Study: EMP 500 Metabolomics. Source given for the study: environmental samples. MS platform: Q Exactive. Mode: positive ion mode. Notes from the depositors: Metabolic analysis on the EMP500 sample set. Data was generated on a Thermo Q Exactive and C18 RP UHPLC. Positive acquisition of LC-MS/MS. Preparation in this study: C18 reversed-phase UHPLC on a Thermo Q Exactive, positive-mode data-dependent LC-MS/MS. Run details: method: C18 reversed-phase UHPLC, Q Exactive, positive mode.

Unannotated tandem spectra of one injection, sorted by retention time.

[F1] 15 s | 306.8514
     Ion m/z            I
      80.948          143
      82.945           90
     118.087           42
     140.068          188
     145.108           53
     158.013           56
     162.112           50
     164.921          999
     165.001          391
     170.980           77
     174.039          103
     180.895          389
     183.012           72
     190.051           47
     203.054           88
     225.023           44
     238.853           73
     261.001           47
     271.027           72
     275.074           70
     279.010           51
     306.851          162

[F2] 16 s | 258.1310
     Ion m/z            I
     140.068           75
     155.068          333
     171.063          999
     258.131          500

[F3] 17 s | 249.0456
     Ion m/z            I
      84.960          139
     101.008           60
     119.019          134
     129.003          629
     134.033          345
     143.019          580
     147.014          999
     148.015           66
     155.019           70
     159.014          117
     161.030          341
     173.030           75
     177.024           83
     189.025          976
     190.026           71
     207.035           89
     216.951           66
     221.051           44
     224.933           45
     226.930           65
     234.961           64
     249.046          436

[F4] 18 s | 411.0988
     Ion m/z            I
     143.019          245
     145.035           34
     147.014           44
     155.019           84
     161.030          150
     167.019           82
     173.030           67
     185.030          222
     189.024           75
     203.040           61
     217.069          999
     227.040          211
     231.036           43
     244.983           46
     245.051          619
     246.052           56
     249.046           46
     263.061          110
     291.055           78
     305.071          140
     383.104           63
     411.098           60

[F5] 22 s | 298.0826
     Ion m/z            I
     136.062          999
     152.057           35
     178.988           32
     188.956           58
     195.020           54
     206.966           54
     206.984           48
     207.044          191
     211.015          329
     238.062           48
     280.104           56
     298.083           77

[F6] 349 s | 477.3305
     Ion m/z            I
      57.070           39
      67.055           29
      81.071           36
      89.060           40
      95.085           45
     109.101           68
     119.085           36
     121.101           53
     123.117           35
     133.087           30
     135.117           40
     177.164           36
     182.002           29
     211.993           33
     413.879           31
     477.333          999

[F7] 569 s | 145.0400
     Ion m/z            I
      56.965           41
      84.960          999
      97.008           43
      99.044           38
     102.970          248
     120.981          110
     121.966           67
     122.019          539
